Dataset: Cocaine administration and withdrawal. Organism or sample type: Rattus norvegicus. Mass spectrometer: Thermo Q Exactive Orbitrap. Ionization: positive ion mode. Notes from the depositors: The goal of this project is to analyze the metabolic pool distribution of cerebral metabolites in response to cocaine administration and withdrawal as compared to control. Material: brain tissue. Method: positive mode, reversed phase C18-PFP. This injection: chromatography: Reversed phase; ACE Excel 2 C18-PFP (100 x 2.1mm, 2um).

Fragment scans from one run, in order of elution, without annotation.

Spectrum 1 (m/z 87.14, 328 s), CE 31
strong (>30%): 55.09 69.09
medium (5-30%): 57.05
weak (<5%): 59.22 87.20

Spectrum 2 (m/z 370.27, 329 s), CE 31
strong (>30%): 261.15 353.10
medium (5-30%): 161.11 203.27 233.18 243.19 257.29 259.32 287.24 335.35

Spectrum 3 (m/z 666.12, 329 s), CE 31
strong (>30%): 603.69 604.69 608.27 609.25 633.52 634.47 647.55 664.50
medium (5-30%): 629.27 648.52

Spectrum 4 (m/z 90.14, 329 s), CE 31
strong (>30%): 62.12 72.13
medium (5-30%): 60.74 61.48
weak (<5%): 58.25 73.20 74.20 90.04

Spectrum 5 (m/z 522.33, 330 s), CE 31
strong (>30%): 288.94 504.98
medium (5-30%): 184.09 216.78 360.87 433.10
weak (<5%): 216.17 288.31 432.38 503.69

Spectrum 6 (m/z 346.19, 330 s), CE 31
strong (>30%): 329.08
medium (5-30%): 285.03 311.23 313.02
weak (<5%): 297.08 299.04 303.11 314.12 314.93 327.19

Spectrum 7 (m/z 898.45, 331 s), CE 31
strong (>30%): 599.51 601.51 881.63
medium (5-30%): 603.59 863.63
weak (<5%): 339.35 551.47 575.49 769.61 879.63

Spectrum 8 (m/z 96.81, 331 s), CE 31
strong (>30%): 55.17 69.14 79.13
medium (5-30%): 96.92

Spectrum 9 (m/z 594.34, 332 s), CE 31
strong (>30%): 288.86 577.08
medium (5-30%): 216.32 217.04 360.88 432.93 505.10 576.46
weak (<5%): 360.18 504.27

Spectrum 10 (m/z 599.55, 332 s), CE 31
strong (>30%): 527.53 580.96 582.10 599.55
medium (5-30%): 227.47 290.89 292.01 363.73 528.53 563.15

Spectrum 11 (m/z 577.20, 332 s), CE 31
strong (>30%): 265.18 520.55 521.33 530.18 544.37 545.38 552.82 558.38 559.52 566.83

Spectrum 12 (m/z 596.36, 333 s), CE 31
strong (>30%): 289.04 578.10
medium (5-30%): 289.97 360.92 361.93 432.93 433.83 505.88 577.34 579.17

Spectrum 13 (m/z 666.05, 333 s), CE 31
strong (>30%): 341.23 603.63 604.71 632.92 633.84 634.60 647.18 648.67 664.42
medium (5-30%): 609.49

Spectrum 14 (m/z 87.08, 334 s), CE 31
strong (>30%): 55.05 69.10
medium (5-30%): 57.18

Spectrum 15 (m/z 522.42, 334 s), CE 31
strong (>30%): 289.08 504.42 505.05
medium (5-30%): 184.14 216.63 288.45 360.38 361.10 433.07 503.54

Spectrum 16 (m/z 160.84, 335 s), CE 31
strong (>30%): 129.01
medium (5-30%): 114.16 117.05 128.07 142.11 143.09
weak (<5%): 101.18 115.16 133.18 144.15

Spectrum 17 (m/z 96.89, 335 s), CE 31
strong (>30%): 68.86 79.15
medium (5-30%): 51.16 55.07 80.37

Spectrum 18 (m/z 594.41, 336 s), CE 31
strong (>30%): 288.92 576.99
medium (5-30%): 216.88 360.82 432.93 504.80 561.39 562.40 575.37
weak (<5%): 432.22

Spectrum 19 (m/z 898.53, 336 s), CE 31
strong (>30%): 599.46 601.52 881.71
medium (5-30%): 603.48 863.78 881.06
weak (<5%): 337.37 339.40 551.47 879.62

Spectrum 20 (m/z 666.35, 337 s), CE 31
strong (>30%): 288.93 432.76 649.07
medium (5-30%): 216.72 288.18 360.94 369.33 504.96 576.94 648.28

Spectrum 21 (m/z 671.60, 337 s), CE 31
strong (>30%): 303.30
medium (5-30%): 287.55 304.44 369.38 377.69 507.96 567.19 599.36 638.26 653.17

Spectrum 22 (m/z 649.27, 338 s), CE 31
strong (>30%): 647.58
medium (5-30%): 321.37 395.26 519.50 547.52 605.62 616.41 617.27 618.40 631.34

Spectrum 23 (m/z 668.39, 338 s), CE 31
strong (>30%): 288.91 289.93 650.04
medium (5-30%): 360.90 361.99 432.64 434.08 505.96 577.93 649.27

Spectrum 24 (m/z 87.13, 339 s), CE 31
strong (>30%): 55.08 69.05
medium (5-30%): 57.16

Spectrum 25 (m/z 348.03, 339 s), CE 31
strong (>30%): 223.01 291.17 303.23 315.20 317.36 319.27 329.31 330.25 331.02 343.27

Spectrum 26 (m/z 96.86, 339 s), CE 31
strong (>30%): 55.25 69.18
medium (5-30%): 57.13 68.28

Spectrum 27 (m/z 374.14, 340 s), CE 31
strong (>30%): 341.11 343.17 344.99 355.28 356.27 357.25
medium (5-30%): 298.89 313.21 327.23 328.27

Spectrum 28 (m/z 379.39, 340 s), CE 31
strong (>30%): 360.95
medium (5-30%): 144.87 216.73 289.14 303.37 346.32 347.21 360.23 362.12 370.76

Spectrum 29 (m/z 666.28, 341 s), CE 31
strong (>30%): 288.82 319.42 360.90 607.29 633.33 647.53 648.47 649.32
medium (5-30%): 604.31 634.59

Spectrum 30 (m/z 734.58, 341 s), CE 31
strong (>30%): 471.35 671.56 673.69 689.64 701.64 702.86 703.77 715.57 716.57
medium (5-30%): 717.38
